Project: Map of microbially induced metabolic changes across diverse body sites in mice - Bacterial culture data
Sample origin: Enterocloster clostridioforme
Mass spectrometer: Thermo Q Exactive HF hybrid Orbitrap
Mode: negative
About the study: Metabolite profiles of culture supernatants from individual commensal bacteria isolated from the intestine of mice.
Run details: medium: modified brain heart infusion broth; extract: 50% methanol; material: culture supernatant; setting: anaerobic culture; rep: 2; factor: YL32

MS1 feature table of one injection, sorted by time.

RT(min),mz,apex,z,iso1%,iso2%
7.53,136.862,4.6e4,-,-,-
7.53,98.971,3.6e4,-,-,-
7.53,111.020,3.4e4,-,-,-
7.53,457.192,1.5e4,-,-,-
7.53,318.148,1.1e4,-,-,-
7.53,364.186,1.0e4,-,-,-
7.53,546.291,9.7e3,-,-,-
7.55,166.053,8.3e4,-,-,-
7.55,373.004,6.6e4,-,-,-
7.55,372.212,4.0e4,-,-,-
7.55,112.963,3.6e4,-,-,-
7.55,235.108,3.0e4,1,13,-
7.56,304.132,1.9e4,-,-,-
7.57,291.145,5.5e4,1,13,-
7.57,337.150,3.9e4,1,18,-
7.57,298.176,2.3e4,1,19,-
7.57,332.107,1.9e4,-,-,-
7.57,344.181,1.5e4,-,-,-
7.57,457.265,1.0e4,-,-,-
7.58,210.124,2.1e4,-,-,-
7.58,396.031,1.6e4,-,-,-
7.60,554.231,2.1e4,-,-,-
7.60,123.911,1.2e4,-,-,-
7.60,112.976,9.2e3,-,-,-
7.61,113.007,5.6e4,-,-,-
7.61,249.807,5.1e4,-,-,-
7.61,193.072,4.7e4,-,-,-
7.61,316.737,4.6e4,-,-,-
7.61,561.276,2.3e4,-,-,-
7.61,318.736,2.2e4,-,-,-
7.61,572.273,1.1e4,-,-,-
7.61,112.995,1.1e4,-,-,-
7.62,384.933,7.5e4,1,7,-
7.62,210.087,6.1e4,1,10,-
7.62,332.920,4.2e4,-,-,-
7.62,452.921,3.9e4,-,-,-
7.62,409.244,2.4e4,1,21,-
7.62,400.907,2.3e4,-,-,-
7.62,520.908,2.0e4,-,-,-
7.62,468.894,1.8e4,-,-,-
7.62,429.233,1.3e4,-,-,-
7.62,588.895,1.2e4,-,-,-
7.62,112.976,1.0e4,-,-,-
7.64,470.223,1.9e4,1,20,-
7.64,611.265,1.3e4,-,-,-
7.64,112.977,9.5e3,-,-,-
7.65,272.160,7.8e4,1,14,-
7.65,121.913,3.9e4,-,-,-
7.65,112.993,1.5e4,-,-,-
7.66,628.260,4.2e4,1,28,-
7.66,184.072,3.1e4,-,-,-
7.66,340.147,1.3e4,-,-,-
7.66,591.237,1.3e4,1,34,-
7.66,112.975,1.3e4,3,34,-
7.66,348.158,1.1e4,-,-,-
7.66,343.197,1.0e4,-,-,-
7.66,112.995,1.0e4,-,-,-
7.67,516.247,9.0e4,1,22,5
7.67,257.077,6.7e4,1,9,-
7.67,113.007,5.9e4,-,-,-
7.67,182.042,2.1e4,-,-,-
7.67,586.285,2.0e4,1,28,-
7.67,584.234,1.3e4,1,28,-
7.67,112.977,1.3e4,-,-,-
7.67,181.975,1.2e4,-,-,-
7.67,350.170,1.2e4,-,-,-
7.67,318.155,1.0e4,-,-,-
7.67,112.979,9.5e3,-,-,-
7.69,114.055,2.7e4,-,-,-
7.69,536.881,1.2e4,-,-,-
7.69,94.990,9.4e3,-,-,-
7.70,112.963,5.8e4,-,-,-
7.70,226.130,4.8e4,1,9,-
7.70,357.213,4.7e4,1,15,-
7.70,302.171,3.9e4,1,12,-
7.70,401.239,2.7e4,1,14,-
7.70,123.911,1.7e4,-,-,-
7.70,629.327,1.5e4,1,31,-
7.70,621.215,1.4e4,1,43,-
7.70,289.150,1.0e4,-,-,-
7.70,378.176,1.0e4,-,-,-
7.70,112.993,9.5e3,-,-,-
7.70,586.333,9.4e3,1,29,-
7.71,344.181,2.4e4,1,18,-
7.71,272.135,1.1e4,-,-,-
7.71,112.975,9.6e3,-,-,-
7.72,387.223,1.7e4,1,22,-
7.72,274.118,9.2e3,-,-,-
7.74,554.231,2.2e4,-,-,-
7.74,371.228,1.7e4,1,23,-
7.75,215.066,7.9e4,1,8,-
7.75,284.160,7.8e4,1,14,-
7.75,156.077,7.4e4,1,5,-
7.75,470.187,4.9e4,1,23,-
7.75,657.322,4.2e4,1,38,-
7.75,415.197,2.5e4,1,23,-
7.75,447.223,2.2e4,1,30,-
7.75,359.132,2.1e4,-,-,-
7.75,618.257,1.5e4,1,30,-
7.75,283.053,1.2e4,-,-,-
7.75,352.147,1.2e4,-,-,-
7.75,224.064,1.1e4,-,-,-
7.76,221.092,6.9e4,1,10,-
7.76,243.061,5.8e4,1,10,-
7.76,588.195,4.1e4,1,24,-
7.76,228.098,3.8e4,1,8,-
7.76,328.186,3.0e4,1,19,-
7.76,193.072,2.2e4,-,-,-
7.76,237.098,2.0e4,-,-,-
7.76,244.129,1.4e4,-,-,-
7.76,289.079,1.1e4,-,-,-
7.77,231.134,5.8e4,1,10,-
7.77,363.187,3.1e4,-,-,-
7.77,358.171,2.9e4,1,15,-
7.77,243.145,2.4e4,-,-,-
7.77,401.067,2.4e4,-,-,-
7.77,332.138,1.9e4,-,-,-
7.77,482.296,1.2e4,-,-,-
7.77,345.105,1.1e4,-,-,-
7.77,470.260,1.0e4,-,-,-
7.79,277.118,8.9e4,1,13,-
7.79,331.103,5.8e4,-,-,-
7.79,309.132,4.4e4,1,15,28
7.79,523.213,1.6e4,1,19,-
7.79,511.286,1.1e4,-,-,-
7.80,363.177,8.7e4,1,15,-
7.80,358.197,7.8e4,1,18,-
7.80,258.145,6.3e4,-,-,-
7.80,272.160,3.7e4,-,-,-
7.80,409.182,3.6e4,1,19,-
7.81,123.911,1.7e4,-,-,-
7.81,380.181,1.1e4,-,-,-
7.82,615.312,2.7e4,1,31,-
7.82,511.215,2.2e4,1,31,-
7.82,304.129,1.4e4,-,-,-
7.82,431.249,1.2e4,-,-,-
7.82,563.174,1.1e4,-,-,-
7.84,495.187,6.7e4,1,20,-
7.84,357.213,4.1e4,1,20,-
7.84,383.228,2.9e4,1,18,-
7.84,215.103,2.2e4,1,11,-
7.84,631.310,1.1e4,-,-,-
7.85,219.080,4.0e4,-,-,-
7.85,384.173,2.8e4,-,-,-
7.85,314.134,2.0e4,1,13,-
7.85,358.124,1.8e4,-,-,-
7.85,323.082,1.5e4,-,-,-
7.85,304.132,1.1e4,-,-,-
7.88,540.229,1.5e4,-,-,-
7.88,260.103,1.2e4,-,-,-
7.88,427.254,1.2e4,-,-,-
7.89,279.097,3.8e4,1,11,-
7.89,113.008,2.6e4,-,-,-
7.89,285.105,1.4e4,-,-,-
7.89,503.197,9.3e3,-,-,-
7.90,226.799,2.5e4,-,-,-
7.90,336.155,2.1e4,-,-,-
7.90,415.218,1.7e4,1,23,-
7.90,373.207,1.5e4,1,17,-
7.90,342.165,9.6e3,-,-,-
7.91,478.178,8.2e4,1,18,8
7.91,316.132,3.1e4,1,12,-
7.91,315.166,1.9e4,-,-,-
7.91,432.172,1.7e4,-,-,-
7.91,531.258,1.7e4,-,-,-
7.91,468.149,1.1e4,-,-,-
7.93,643.310,7.4e4,1,29,-
7.93,226.801,4.5e4,-,-,-
7.93,152.995,3.5e4,-,-,-
7.93,316.113,3.0e4,-,-,-
7.93,292.129,2.6e4,-,-,-
7.93,356.181,2.4e4,-,-,-
7.93,486.255,1.6e4,-,-,-
7.93,387.223,1.4e4,-,-,-
7.93,439.218,1.3e4,-,-,-
7.93,665.292,1.2e4,-,-,-
7.93,374.170,1.1e4,-,-,-
7.93,417.233,1.0e4,-,-,-
7.94,324.080,3.4e4,1,14,-
7.94,98.906,1.9e4,-,-,-
7.94,273.087,1.7e4,1,20,-
7.94,327.129,1.2e4,-,-,-
7.94,469.203,1.1e4,-,-,-
7.94,480.280,9.4e3,1,33,-
7.95,293.113,7.6e4,1,15,-
7.95,343.197,3.2e4,-,-,-
7.95,251.102,2.9e4,-,-,-
7.95,512.270,2.9e4,1,31,-
7.95,346.142,2.5e4,-,-,-
7.95,644.339,1.6e4,1,44,-
7.95,421.207,1.4e4,-,-,-
7.95,348.157,1.3e4,-,-,-
7.95,444.244,1.3e4,-,-,-
7.96,687.417,6.8e4,1,37,-
7.96,270.145,5.8e4,1,12,-
7.96,357.213,4.5e4,-,-,-
7.96,468.280,4.3e4,1,23,-
7.96,136.862,4.1e4,-,-,-
7.96,576.232,1.8e4,-,-,-
7.96,326.132,1.6e4,-,-,-
7.96,370.158,1.4e4,-,-,-
7.98,134.865,6.6e4,-,-,-
7.98,206.102,5.1e4,1,8,-
7.98,320.127,2.7e4,-,-,-
7.98,260.103,2.4e4,-,-,-
7.98,408.080,1.5e4,-,-,-
7.98,136.861,1.4e4,-,-,-
7.98,479.212,9.2e3,-,-,-
7.99,173.092,8.7e4,-,-,-
7.99,242.077,8.7e4,1,7,-
7.99,626.313,7.0e4,-,-,-
7.99,314.171,5.4e4,1,18,-
7.99,378.176,4.7e4,1,16,-
7.99,544.242,3.6e4,-,-,-
7.99,212.114,2.2e4,-,-,-
7.99,313.114,1.7e4,-,-,-
7.99,303.166,1.6e4,-,-,-
7.99,313.100,1.5e4,-,-,-
7.99,146.082,1.4e4,-,-,-
7.99,349.171,1.2e4,-,-,-
7.99,696.391,1.2e4,1,27,-
7.99,431.249,1.2e4,-,-,-
7.99,144.977,1.1e4,-,-,-
7.99,310.064,9.4e3,-,-,-
8.00,602.280,7.4e4,1,34,7
8.00,344.181,4.0e4,-,-,-
8.00,400.168,2.7e4,-,-,-
8.00,112.963,2.6e4,-,-,-
8.00,322.139,2.0e4,-,-,-
8.01,244.129,9.0e4,-,-,-
8.01,284.160,2.9e4,-,-,-
8.01,672.234,2.0e4,1,23,-
8.03,230.063,4.0e4,-,-,-
8.03,254.025,2.7e4,-,-,-
8.03,386.119,2.3e4,-,-,-
8.03,158.043,2.0e4,-,-,-
8.03,202.011,1.9e4,-,-,-
8.03,356.142,1.2e4,-,-,-
8.03,617.295,1.2e4,-,-,-
8.03,256.140,1.2e4,-,-,-
8.03,414.234,9.5e3,-,-,-
8.03,322.012,9.2e3,-,-,-
8.04,343.197,8.4e4,1,15,-
8.04,385.207,7.7e4,1,15,-
8.04,630.296,5.8e4,1,18,-
8.04,156.027,4.7e4,-,-,-
8.04,357.213,4.2e4,1,15,-
8.04,193.072,3.9e4,-,-,-
8.04,229.079,3.3e4,-,-,-
8.04,290.113,2.6e4,-,-,-
8.04,528.152,1.8e4,-,-,-
8.04,413.239,1.8e4,-,-,-
8.04,342.140,1.7e4,-,-,-
8.04,233.969,1.4e4,-,-,-
8.04,225.048,1.3e4,-,-,-
8.04,72.009,1.2e4,-,-,-
8.04,363.176,1.1e4,-,-,-
8.04,357.140,1.0e4,-,-,-
8.04,287.123,9.8e3,-,-,-
8.05,430.154,8.9e4,-,-,-
8.05,377.084,7.9e4,1,14,30
8.05,327.116,6.6e4,1,14,-
8.05,431.138,6.5e4,1,16,-
8.05,397.218,6.4e4,-,-,-
8.05,718.373,3.9e4,1,35,-
8.05,315.166,3.6e4,-,-,-
8.05,400.090,3.3e4,-,-,-
8.05,523.087,2.9e4,-,-,-
8.05,341.181,2.7e4,1,19,-
8.05,290.087,2.6e4,1,20,-
8.05,471.073,2.5e4,-,-,-
8.05,484.275,2.0e4,1,31,-
8.05,286.077,1.6e4,-,-,-
8.05,522.291,1.5e4,1,30,-
8.05,142.981,1.4e4,-,-,-
8.05,281.110,1.4e4,-,-,-
8.05,469.019,1.3e4,-,-,-
8.05,349.097,1.1e4,-,-,-
8.05,404.103,9.8e3,-,-,-
8.05,281.113,9.7e3,-,-,-
8.05,401.202,9.4e3,-,-,-
8.06,265.093,2.6e4,-,-,-
8.06,476.150,1.3e4,-,-,-
8.06,617.273,1.3e4,1,40,-
8.06,278.113,1.3e4,-,-,-
8.06,393.186,1.2e4,-,-,-
8.06,573.323,9.8e3,-,-,-
8.07,331.107,9.0e4,-,-,-
8.07,472.239,6.4e4,-,-,-
8.07,548.245,3.8e4,-,-,-
8.07,427.218,1.5e4,-,-,-
8.07,218.122,9.6e3,-,-,-
8.07,352.150,9.3e3,-,-,-
8.09,360.176,3.5e4,-,-,-
8.09,508.236,3.0e4,-,-,-
8.09,526.286,1.7e4,-,-,-
8.09,208.082,1.6e4,-,-,-
8.09,364.147,1.4e4,-,-,-
8.09,672.333,1.2e4,-,-,-
8.09,350.135,1.1e4,-,-,-
8.10,316.150,7.7e4,1,13,-
8.10,237.087,7.4e4,1,12,-
8.10,203.103,5.2e4,-,-,-
8.10,454.265,3.3e4,1,21,-
8.10,439.218,3.3e4,1,27,-
8.10,386.153,2.8e4,-,-,-
8.10,253.079,1.5e4,-,-,-
8.10,417.233,1.5e4,1,22,-
8.10,226.801,1.0e4,-,-,-
8.10,214.082,9.3e3,-,-,-
8.11,134.864,7.6e4,-,-,-
8.11,134.865,4.6e4,-,-,-
8.11,301.150,3.9e4,1,11,-
8.11,136.862,2.4e4,-,-,-
8.11,241.079,2.3e4,-,-,-
8.11,356.142,2.2e4,-,-,-
8.11,473.223,2.1e4,-,-,-
8.11,320.127,2.0e4,-,-,-
8.11,302.134,1.7e4,-,-,-
8.11,459.244,1.4e4,-,-,-
8.11,688.325,1.3e4,-,-,-
8.11,310.113,1.1e4,-,-,-
8.13,235.075,3.8e4,-,-,-
8.13,349.160,2.6e4,1,15,-
8.13,574.253,1.6e4,-,-,-
8.13,605.289,1.5e4,-,-,-
8.13,458.260,1.3e4,-,-,-
8.13,344.108,1.2e4,-,-,-
8.14,293.113,6.7e4,-,-,-
8.14,174.076,5.9e4,-,-,-
8.14,198.049,5.4e4,-,-,-
8.14,277.085,3.9e4,-,-,-
8.14,284.135,2.0e4,-,-,-
8.14,364.161,2.0e4,-,-,-
8.14,403.218,1.2e4,-,-,-
8.14,300.155,1.1e4,-,-,-
8.15,332.099,5.9e4,-,-,-
8.15,306.093,5.8e4,1,13,-
8.15,435.198,5.4e4,-,-,-
8.15,360.187,5.2e4,-,-,-
8.15,505.195,4.8e4,-,-,-
8.15,406.192,3.4e4,-,-,-
8.15,242.125,2.8e4,-,-,-
8.15,326.132,2.8e4,-,-,-
8.15,275.069,2.6e4,-,-,-
8.15,312.116,1.8e4,-,-,-
8.15,526.213,1.8e4,-,-,-
8.15,403.164,1.8e4,-,-,-
8.15,113.008,1.6e4,-,-,-
8.15,475.221,1.3e4,-,-,-
8.15,386.203,1.1e4,-,-,-
8.16,346.160,7.7e4,1,17,-
8.16,146.923,4.9e4,-,-,-
8.16,309.108,4.6e4,-,-,-
8.16,373.171,3.7e4,-,-,-
8.16,343.197,2.1e4,-,-,-
8.16,383.203,1.7e4,-,-,-
8.16,342.126,1.5e4,-,-,-
8.16,486.233,9.3e3,-,-,-
8.18,329.181,8.3e4,1,13,-
8.18,640.328,8.3e4,-,-,-
8.18,348.122,2.6e4,-,-,-
8.18,360.176,1.9e4,1,19,-
8.18,385.135,1.2e4,-,-,-
8.18,477.281,1.1e4,-,-,-
8.18,300.191,1.1e4,-,-,-
8.19,316.150,8.5e4,1,12,-
8.19,258.069,5.7e4,-,-,-
8.19,216.048,5.2e4,-,-,-
8.19,421.181,2.6e4,-,-,-
8.19,575.336,2.1e4,-,-,-
8.19,144.027,1.9e4,-,-,-
8.19,84.009,1.7e4,-,-,-
8.19,240.009,1.5e4,-,-,-
8.19,457.228,1.3e4,-,-,-
8.19,248.904,1.3e4,-,-,-
8.19,338.134,1.2e4,-,-,-
8.19,379.160,1.1e4,-,-,-
8.19,366.213,1.0e4,-,-,-
8.19,398.202,9.9e3,-,-,-
8.20,114.019,7.0e4,-,-,-
8.20,187.071,3.9e4,-,-,-
8.20,470.260,1.4e4,-,-,-
8.20,445.228,1.1e4,-,-,-
8.20,95.025,9.8e3,-,-,-
8.21,355.197,7.9e4,1,16,-
8.21,256.129,7.8e4,-,-,-
8.21,258.914,7.2e4,-,-,-
8.21,182.896,6.6e4,-,-,-
8.21,560.237,6.1e4,1,21,-
8.21,158.846,6.1e4,-,-,-
8.21,187.941,5.9e4,-,-,-
8.21,104.953,4.7e4,-,-,-
8.21,230.113,4.2e4,-,-,-
8.21,188.932,3.5e4,-,-,-
8.21,213.048,3.4e4,-,-,-
8.21,299.918,3.4e4,-,-,-
8.21,138.906,3.3e4,-,-,-
8.21,232.931,3.0e4,-,-,-
8.21,375.187,3.0e4,1,21,-
